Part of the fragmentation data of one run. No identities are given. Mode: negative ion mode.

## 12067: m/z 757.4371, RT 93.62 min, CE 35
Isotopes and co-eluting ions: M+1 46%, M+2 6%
712.567	100
680.392	55
714.461	25
427.279	19
694.718	14
535.234	14
737.916	14
522.054	14
671.283	14
720.632	13
719.684	13
615.708	12
748.785	10
718.064	8

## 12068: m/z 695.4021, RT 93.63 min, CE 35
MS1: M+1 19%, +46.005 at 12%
631.004	100
677.440	38
441.433	30
651.372	16
463.313	11
415.182	5
631.973	5
676.469	5
433.401	5
579.646	4
635.012	4
253.015	4

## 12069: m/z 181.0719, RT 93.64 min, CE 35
162.975	100
100.965	45
118.984	39
88.954	33
112.992	22
130.878	13
142.966	12
148.890	9
160.893	8
71.063	7
84.985	6
115.008	6
136.986	5
72.990	5

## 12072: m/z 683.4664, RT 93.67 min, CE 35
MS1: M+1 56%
277.222	100
255.292	35
279.306	24
423.310	20
639.188	8
431.326	7
664.767	7
431.968	7
213.158	6
421.078	6
667.578	6
427.270	5
517.559	5
643.101	5

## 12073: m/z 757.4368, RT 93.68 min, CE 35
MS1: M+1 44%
712.365	100
680.370	53
713.309	33
696.460	27
704.899	16
740.457	9
489.657	8
714.438	6
693.687	5
702.725	5
700.872	5
752.349	4
449.785	4

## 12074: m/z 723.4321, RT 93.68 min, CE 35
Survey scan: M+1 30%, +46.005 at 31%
678.965	100
705.445	51
704.728	28
679.662	27
503.591	24
633.698	22
663.473	21
526.142	19
620.695	19
463.324	17
549.590	15
648.883	14
465.443	14
605.218	13

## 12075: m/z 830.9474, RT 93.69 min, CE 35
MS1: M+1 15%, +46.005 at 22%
770.305	100
752.498	58
553.301	55
786.561	51
331.143	46
581.164	44
280.994	42
696.113	40
241.079	33
777.976	31
795.729	29
695.270	25
391.175	25
547.250	22

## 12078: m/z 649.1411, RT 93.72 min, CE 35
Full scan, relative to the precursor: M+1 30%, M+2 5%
605.188	100
631.138	15
603.725	6
551.405	6
491.273	5
565.520	5
553.424	5
613.364	5
594.972	4
605.952	4

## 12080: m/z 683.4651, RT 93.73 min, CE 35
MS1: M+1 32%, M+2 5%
277.179	100
665.560	27
423.306	21
279.287	20
253.238	18
637.126	14
647.230	9
312.979	7
625.448	6
349.807	6
603.372	6
618.931	6
664.352	5
611.653	4

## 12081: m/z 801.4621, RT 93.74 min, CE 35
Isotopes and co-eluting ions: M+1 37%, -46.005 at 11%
741.456	100
783.173	25
781.039	24
743.462	18
765.329	13
559.395	12
506.984	11
763.486	10
713.241	7
740.601	7
481.136	7
718.695	7
496.395	6
723.313	5

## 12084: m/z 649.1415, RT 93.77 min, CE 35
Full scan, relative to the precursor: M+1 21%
605.248	100
631.034	13
630.239	10
587.717	6
565.205	6
574.966	6
631.829	5
603.685	5
613.177	5
580.790	5
502.400	4

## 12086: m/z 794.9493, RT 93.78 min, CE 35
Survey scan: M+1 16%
731.046	100
748.445	42
710.516	6
776.459	5
538.442	4

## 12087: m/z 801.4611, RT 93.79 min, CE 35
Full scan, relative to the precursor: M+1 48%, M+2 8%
741.438	100
559.532	36
782.728	32
704.317	23
756.110	18
695.816	16
523.322	15
780.903	14
621.655	13
470.428	11
716.976	10
783.614	10
763.500	10
765.217	9

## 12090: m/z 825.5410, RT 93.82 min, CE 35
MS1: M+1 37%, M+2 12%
765.430	100
805.026	16
807.530	13
788.982	5

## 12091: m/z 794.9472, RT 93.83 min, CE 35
731.018	100
748.418	20
710.556	5

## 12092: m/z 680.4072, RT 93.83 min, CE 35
211.185	100
636.114	87
429.212	63
430.353	47
250.314	43
448.146	38
447.270	34
212.261	29
662.593	26
661.778	24
634.298	21
331.127	18
301.020	17
636.929	17

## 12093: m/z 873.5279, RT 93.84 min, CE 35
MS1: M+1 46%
814.552	100
828.399	80
813.715	32
856.310	13
855.325	8
858.890	8
437.497	6
854.720	6
592.454	5
636.629	5
760.026	5
740.201	5
791.145	5
829.081	5

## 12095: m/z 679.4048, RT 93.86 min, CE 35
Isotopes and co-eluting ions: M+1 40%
211.208	100
249.236	72
635.151	50
447.203	50
429.230	43
485.068	12
661.640	12
253.072	10
660.648	10
592.943	9
605.235	7
633.132	6
619.614	6
620.402	5

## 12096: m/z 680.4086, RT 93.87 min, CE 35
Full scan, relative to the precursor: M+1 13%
211.100	100
249.241	71
212.193	51
447.267	43
662.390	39
636.054	33
448.318	30
429.115	26
661.588	25
606.676	16
479.845	14
279.178	12
633.518	11
530.859	11

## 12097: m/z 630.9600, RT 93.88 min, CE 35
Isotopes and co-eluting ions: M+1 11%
585.255	100
331.048	94
563.024	83
380.950	58
280.980	54
611.080	53
499.216	53
430.957	52
279.125	50
461.238	35
613.392	35
612.502	34
448.385	32
585.931	30

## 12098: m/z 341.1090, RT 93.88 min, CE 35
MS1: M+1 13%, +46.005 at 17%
323.332	100
297.104	77
179.031	66
279.293	38
182.942	23
322.148	21
295.242	20
325.201	18
299.309	17
143.025	14
184.022	12
160.970	12
283.184	11
118.896	9

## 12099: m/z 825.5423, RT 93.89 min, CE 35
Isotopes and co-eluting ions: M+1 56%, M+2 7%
765.566	100
764.955	18
807.451	9
805.022	9
789.477	7
779.619	7
780.502	4

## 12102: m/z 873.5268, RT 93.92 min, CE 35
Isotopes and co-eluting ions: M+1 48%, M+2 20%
813.378	100
827.233	42

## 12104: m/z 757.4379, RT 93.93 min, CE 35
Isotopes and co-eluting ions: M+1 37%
681.276	100
713.392	49
715.401	28
741.738	25
712.754	23
629.655	13
454.341	13
669.365	12
742.352	12
699.722	11
631.188	11
695.381	11
543.539	11
693.112	10

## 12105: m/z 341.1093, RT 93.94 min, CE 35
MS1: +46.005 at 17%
323.345	100
179.001	66
297.340	53
279.259	36
322.315	26
325.146	19
182.938	18
160.985	18
299.299	17
305.242	12
184.033	12
283.218	12
113.063	12
295.185	11

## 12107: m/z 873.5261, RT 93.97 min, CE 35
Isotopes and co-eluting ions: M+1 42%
813.479	100
827.266	69
827.901	5
828.736	4
564.965	4

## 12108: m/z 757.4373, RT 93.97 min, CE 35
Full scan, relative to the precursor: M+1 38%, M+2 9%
681.163	100
713.540	100
675.078	60
730.896	46
714.662	45
691.307	40
669.515	34
679.286	30
740.504	29
723.603	29
701.407	27
711.788	24
535.567	24
641.147	23

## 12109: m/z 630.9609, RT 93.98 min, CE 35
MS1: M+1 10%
610.930	100
563.222	72
585.371	59
380.984	47
613.491	46
571.271	44
280.957	44
594.158	34
331.074	30
369.183	30
425.231	28
592.047	28
539.654	28
279.105	23

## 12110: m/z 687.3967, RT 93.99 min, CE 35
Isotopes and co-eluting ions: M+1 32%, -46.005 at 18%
641.232	100
643.189	55
281.270	43
251.267	37
642.428	29
487.018	21
669.195	19
423.371	11
527.708	11
458.742	9
437.458	9
351.678	8
563.492	7
406.967	7

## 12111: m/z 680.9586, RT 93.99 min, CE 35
249.311	100
211.015	82
212.165	73
250.230	46
429.241	38
663.486	35
662.479	34
447.841	30
636.116	27
431.011	23
430.365	21
485.413	17
446.932	17
548.840	16

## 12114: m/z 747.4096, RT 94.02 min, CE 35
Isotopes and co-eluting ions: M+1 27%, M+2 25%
255.181	100
281.123	90
679.162	62
509.146	51
417.275	50
682.816	49
491.120	44
729.414	35
703.866	34
711.407	32
534.403	31
703.225	27
689.433	26
728.687	25

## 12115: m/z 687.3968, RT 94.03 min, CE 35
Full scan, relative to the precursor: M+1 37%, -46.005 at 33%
640.984	100
641.768	78
643.228	48
669.112	31
627.340	19
281.199	17
619.407	15
251.198	14
407.181	11
599.191	11
528.447	11
507.383	10
623.161	9
657.135	8

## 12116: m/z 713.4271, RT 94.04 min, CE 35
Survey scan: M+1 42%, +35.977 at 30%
669.449	100
555.499	81
693.292	68
279.230	65
695.020	63
459.395	58
477.322	51
507.393	44
667.462	44
381.800	41
319.233	39
269.223	38
443.347	35
657.275	33

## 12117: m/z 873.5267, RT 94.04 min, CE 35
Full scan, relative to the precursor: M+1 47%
814.282	100
828.434	45
830.013	24
854.839	15
813.069	13
856.108	13
856.930	8
355.153	7
827.679	6
791.388	5
768.498	4

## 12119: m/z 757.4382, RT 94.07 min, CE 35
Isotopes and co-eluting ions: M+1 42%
679.255	100
739.181	6
710.508	6

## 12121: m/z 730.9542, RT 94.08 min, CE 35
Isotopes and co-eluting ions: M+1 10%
281.126	100
381.108	59
531.269	44
431.122	42
684.337	38
713.317	36
712.125	36
687.640	24
666.690	23
481.034	22
567.182	21
526.945	21
330.975	17
614.278	16

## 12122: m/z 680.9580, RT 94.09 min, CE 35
211.174	100
447.451	69
212.211	62
249.214	54
430.329	47
616.034	41
448.320	30
280.939	29
429.303	29
636.405	29
634.563	28
662.471	27
250.306	27
486.047	20

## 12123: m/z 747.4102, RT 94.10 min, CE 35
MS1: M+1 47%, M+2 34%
509.205	100
255.199	66
687.194	36
679.526	36
511.511	29
495.193	26
703.070	23
491.277	22
711.605	22
731.455	22
659.572	20
703.858	19
656.903	16
605.446	15

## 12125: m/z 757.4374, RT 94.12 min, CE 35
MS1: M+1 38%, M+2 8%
679.251	100
678.531	11
712.700	6
249.282	4

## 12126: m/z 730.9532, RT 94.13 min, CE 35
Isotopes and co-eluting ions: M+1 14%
430.988	100
269.045	83
687.391	72
711.253	63
707.358	59
713.607	58
581.171	52
281.060	49
368.977	47
658.571	41
684.453	41
381.170	38
600.346	37
331.178	36

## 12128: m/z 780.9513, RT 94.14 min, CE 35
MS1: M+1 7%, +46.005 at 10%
762.652	100
281.081	33
734.117	27
763.537	25
530.980	23
587.437	16
744.017	16
721.434	15
712.539	15
532.406	13
700.543	13
692.583	13
736.634	12
342.229	12

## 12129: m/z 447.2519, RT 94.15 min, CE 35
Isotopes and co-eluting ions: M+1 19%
279.240	100
211.242	22
253.173	8
429.211	4

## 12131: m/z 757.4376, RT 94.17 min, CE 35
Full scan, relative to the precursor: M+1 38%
680.284	100
712.405	50
679.341	19
714.758	9
704.851	5
702.642	5
739.569	5
588.050	5
270.264	5
658.803	5
524.470	5

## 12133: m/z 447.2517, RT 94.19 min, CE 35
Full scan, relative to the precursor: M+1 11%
279.215	100
211.177	21
429.334	5
403.428	4
252.965	4

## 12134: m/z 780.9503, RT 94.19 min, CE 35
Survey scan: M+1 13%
762.486	100
581.225	36
764.851	21
736.378	19
692.493	16
319.113	16
722.611	15
549.115	13
331.104	13
744.307	12
734.378	12
750.775	11
763.464	11
519.310	8

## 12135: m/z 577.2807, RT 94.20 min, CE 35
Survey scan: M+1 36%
559.441	100
397.307	85
533.537	76
179.177	52
558.292	38
515.822	38
379.137	36
493.187	34
512.987	32
535.304	30
399.397	29
519.447	27
486.831	26
532.723	22

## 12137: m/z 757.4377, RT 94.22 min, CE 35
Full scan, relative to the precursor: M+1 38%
680.152	100
712.708	32
712.085	23
714.252	15
740.112	14
710.723	6
674.602	5
447.471	4

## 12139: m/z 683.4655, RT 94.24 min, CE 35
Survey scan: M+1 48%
277.228	100
255.323	59
665.455	30
279.296	17
637.581	14
647.408	11
664.692	11
620.949	7
662.603	7
623.596	6
381.286	6
199.011	5
649.087	5
455.454	4

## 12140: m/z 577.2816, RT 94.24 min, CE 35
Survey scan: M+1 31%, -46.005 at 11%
533.567	100
179.045	69
559.386	65
379.211	25
541.120	21
530.629	20
397.305	20
558.758	20
493.165	15
433.164	13
519.454	12
532.414	12
512.929	12
515.696	11

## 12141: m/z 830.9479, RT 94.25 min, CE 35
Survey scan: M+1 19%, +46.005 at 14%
553.408	100
770.613	89
660.318	52
727.039	49
725.599	46
786.898	46
331.279	38
379.333	38
428.522	35
431.107	34
368.913	34
685.590	31
752.633	29
630.752	28

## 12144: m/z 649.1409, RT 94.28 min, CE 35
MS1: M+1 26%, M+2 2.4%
605.199	100
631.375	27
606.058	6
630.384	5
520.354	5
639.217	4

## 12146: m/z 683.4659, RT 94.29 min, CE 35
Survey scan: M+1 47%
277.287	100
255.242	44
279.257	25
665.491	23
664.706	21
553.163	19
423.345	16
639.303	15
253.227	13
636.999	8
667.352	8
640.489	8
608.694	7
511.103	6

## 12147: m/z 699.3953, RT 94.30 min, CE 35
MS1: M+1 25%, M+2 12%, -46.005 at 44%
653.073	100
683.544	70
277.168	53
684.516	51
655.602	46
445.459	40
680.979	36
529.527	31
446.527	28
681.888	27
311.040	24
513.362	24
553.661	22
428.127	21

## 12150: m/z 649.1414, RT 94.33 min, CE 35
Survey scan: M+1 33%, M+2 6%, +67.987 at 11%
605.214	100
631.360	23
589.193	7
403.168	6
587.623	5
277.134	4

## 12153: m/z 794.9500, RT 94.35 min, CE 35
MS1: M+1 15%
731.048	100
748.590	18
537.537	7
776.262	4

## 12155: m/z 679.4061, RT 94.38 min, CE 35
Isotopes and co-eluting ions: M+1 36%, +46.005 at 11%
211.156	100
249.146	51
212.224	31
448.289	25
430.241	23
447.227	22
661.585	17
636.093	15
429.323	14
250.278	14
280.828	10
606.175	7
592.699	7
620.052	6

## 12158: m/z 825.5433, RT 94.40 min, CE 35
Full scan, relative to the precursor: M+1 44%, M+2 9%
765.461	100
268.994	27
693.494	16
563.287	14
804.985	12
545.424	5
762.784	4

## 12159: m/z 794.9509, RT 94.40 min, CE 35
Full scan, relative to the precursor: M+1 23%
731.030	100
748.418	17

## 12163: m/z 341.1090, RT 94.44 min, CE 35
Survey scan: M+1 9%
323.316	100
179.025	68
297.237	59
279.304	53
322.341	21
295.307	18
182.903	15
296.135	13
118.967	12
185.094	12
161.078	11
183.986	10
320.995	9
143.062	9

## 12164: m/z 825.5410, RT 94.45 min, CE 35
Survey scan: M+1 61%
765.387	100
269.138	22
693.458	13
563.230	11
805.106	9
779.447	8
763.281	7
807.628	7
789.457	7
545.012	5
790.462	5
806.050	4

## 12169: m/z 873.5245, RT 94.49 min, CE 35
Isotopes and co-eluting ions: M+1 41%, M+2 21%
813.485	100
827.281	53
855.442	10
829.627	7
788.454	4

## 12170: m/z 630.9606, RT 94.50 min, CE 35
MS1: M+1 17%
563.327	100
381.020	53
430.999	41
612.291	39
281.061	38
330.984	36
585.161	36
613.171	36
587.700	35
368.965	33
610.951	25
589.013	17
477.214	17
567.193	17

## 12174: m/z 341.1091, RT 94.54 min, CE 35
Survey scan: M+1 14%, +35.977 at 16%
323.308	100
179.049	44
279.176	26
295.339	21
160.903	21
184.024	18
118.939	15
143.080	13
113.000	11
183.010	11
283.292	8
299.023	5
185.109	5
257.179	5

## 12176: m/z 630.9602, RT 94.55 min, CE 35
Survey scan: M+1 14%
563.206	100
281.093	84
612.747	61
611.206	55
571.438	50
476.948	42
595.422	33
585.312	32
613.668	26
218.905	26
269.191	24
543.961	23
584.353	21
569.435	20

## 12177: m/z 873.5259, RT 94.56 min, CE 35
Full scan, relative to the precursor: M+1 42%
813.427	100
827.371	64
829.003	14
837.224	13
486.397	10
767.591	9
505.357	9
788.853	5
805.050	5
855.310	4

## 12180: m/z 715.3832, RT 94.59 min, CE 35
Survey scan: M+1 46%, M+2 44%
699.661	100
679.146	99
461.488	30
447.201	18
696.229	12
697.634	11
606.816	10
343.116	8
369.381	7
462.764	7
380.406	5
693.227	5
280.044	4
631.227	4

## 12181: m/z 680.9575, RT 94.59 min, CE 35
211.108	100
249.139	67
212.134	66
448.260	60
430.204	55
250.231	55
447.136	44
429.220	39
416.387	21
662.602	20
663.590	12
485.354	11
636.207	8
486.195	7

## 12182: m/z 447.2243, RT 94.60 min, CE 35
279.327	100
211.175	31
253.212	7

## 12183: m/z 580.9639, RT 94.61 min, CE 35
562.914	100
563.736	53
519.519	49
536.350	48
537.466	45
518.510	30
298.225	22
281.016	21
380.976	18
465.286	17
331.112	17
500.455	14
467.229	14
268.875	14

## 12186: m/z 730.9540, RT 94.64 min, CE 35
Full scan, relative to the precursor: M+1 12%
713.620	100
430.992	97
331.150	47
281.165	39
712.598	34
695.433	33
571.359	28
603.407	25
279.229	25
480.917	25
610.056	23
531.132	23
711.753	21
419.000	21

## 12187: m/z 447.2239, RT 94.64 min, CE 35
279.292	100
211.194	37
253.054	8

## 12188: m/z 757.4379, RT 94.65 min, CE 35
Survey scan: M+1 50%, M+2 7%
678.977	100
703.381	62
739.260	51
713.202	50
693.261	42
690.967	40
696.505	38
737.833	36
471.281	35
710.409	31
504.455	27
702.230	25
737.179	25
521.359	21

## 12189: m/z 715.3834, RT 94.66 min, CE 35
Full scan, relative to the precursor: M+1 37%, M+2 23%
699.625	100
700.645	55
461.378	51
680.106	51
698.770	6
670.225	6
485.233	6
697.200	5
421.428	5
429.411	5
438.507	4

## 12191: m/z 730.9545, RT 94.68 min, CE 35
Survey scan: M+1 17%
713.107	100
715.398	78
281.104	75
380.905	70
530.996	58
431.076	51
331.037	42
563.267	32
536.508	31
632.793	30
584.632	28
416.963	26
241.216	25
319.068	25

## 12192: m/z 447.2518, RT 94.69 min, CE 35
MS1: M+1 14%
279.280	100
211.091	42
253.147	10

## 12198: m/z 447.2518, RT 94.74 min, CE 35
279.229	100
211.160	55
253.148	9

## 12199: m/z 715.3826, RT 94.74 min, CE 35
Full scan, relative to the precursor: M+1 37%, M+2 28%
679.158	100
700.579	61
462.371	55
701.623	46
672.942	41
681.262	40
670.906	33
461.495	32
571.506	20
293.314	15
249.267	14
673.681	13
671.823	12
507.113	10

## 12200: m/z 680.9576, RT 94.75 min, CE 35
211.130	100
250.246	49
249.153	48
430.327	47
448.214	46
212.232	43
447.362	41
429.212	32
416.478	13
485.988	12
253.008	7
662.621	7
484.967	7
415.512	4

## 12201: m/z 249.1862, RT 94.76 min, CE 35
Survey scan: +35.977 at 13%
205.230	100
231.105	35
228.921	10
234.156	7
221.142	6
233.116	6

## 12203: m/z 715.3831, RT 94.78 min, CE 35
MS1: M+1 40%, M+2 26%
679.042	100
700.631	55
681.378	42
571.477	27
672.609	23
699.576	22
429.226	20
462.470	19
680.746	18
461.505	15
645.536	13
249.178	13
679.768	12
670.834	11

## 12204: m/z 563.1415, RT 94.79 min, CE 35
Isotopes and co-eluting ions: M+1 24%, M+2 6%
269.152	100
431.149	17

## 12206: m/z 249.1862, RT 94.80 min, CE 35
205.202	100
231.044	48
207.136	6
229.063	5
177.222	5

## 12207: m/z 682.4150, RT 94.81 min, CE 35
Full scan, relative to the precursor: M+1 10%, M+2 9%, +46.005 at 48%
663.568	100
449.356	68
212.156	49
646.483	48
448.739	47
450.301	43
211.188	41
432.270	41
619.118	40
622.620	37
638.596	37
664.614	30
430.380	27
517.285	24

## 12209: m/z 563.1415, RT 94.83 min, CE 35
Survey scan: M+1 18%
269.084	100
431.219	20
443.154	5

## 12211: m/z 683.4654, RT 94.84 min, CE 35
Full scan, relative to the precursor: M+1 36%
277.243	100
665.508	30
637.198	20
423.269	19
617.308	12
639.314	11
450.720	11
649.598	10
553.625	9
409.319	9
363.133	9
625.427	9
431.321	8
449.080	7

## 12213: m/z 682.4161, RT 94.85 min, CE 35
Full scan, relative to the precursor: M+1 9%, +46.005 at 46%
211.182	100
431.395	98
664.421	65
449.196	64
663.299	57
450.459	50
249.292	47
212.190	38
638.505	33
591.773	28
251.085	22
416.365	21
593.584	20
415.499	20

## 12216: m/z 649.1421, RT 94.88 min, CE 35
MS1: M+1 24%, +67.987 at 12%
605.330	100
631.196	20
604.724	11
587.908	7
559.642	7
593.817	7
591.854	6
613.622	5
631.981	4

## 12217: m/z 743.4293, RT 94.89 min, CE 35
507.303	100
277.284	11
412.362	6

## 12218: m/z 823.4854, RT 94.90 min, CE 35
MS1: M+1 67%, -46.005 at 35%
805.911	100
778.867	88
804.697	69
750.779	61
569.614	57
759.283	54
719.010	54
787.555	53
789.617	44
565.539	44
733.382	43
707.444	43
762.203	36
788.509	36

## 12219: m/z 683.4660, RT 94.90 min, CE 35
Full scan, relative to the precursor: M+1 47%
277.342	100
255.265	53
665.547	40
279.287	33
423.270	24
251.306	13
669.047	11
441.659	9
624.562	9
252.232	8
621.230	8
639.557	7
508.230	6
625.894	6

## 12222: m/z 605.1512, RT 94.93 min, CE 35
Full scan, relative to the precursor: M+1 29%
269.116	100
563.260	58
473.250	29
545.177	29
311.158	5
443.178	5

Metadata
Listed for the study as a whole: Petroselinum crispum, blank sample
MS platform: LTQ-FT (Thermo Fisher Scientific)
This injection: tissue: shoot; cultivar: Paramount; treatment: greenhouse grown, 15N labeled; organism: Petroselinum crispum
Study: LC-MS analysis of parsley
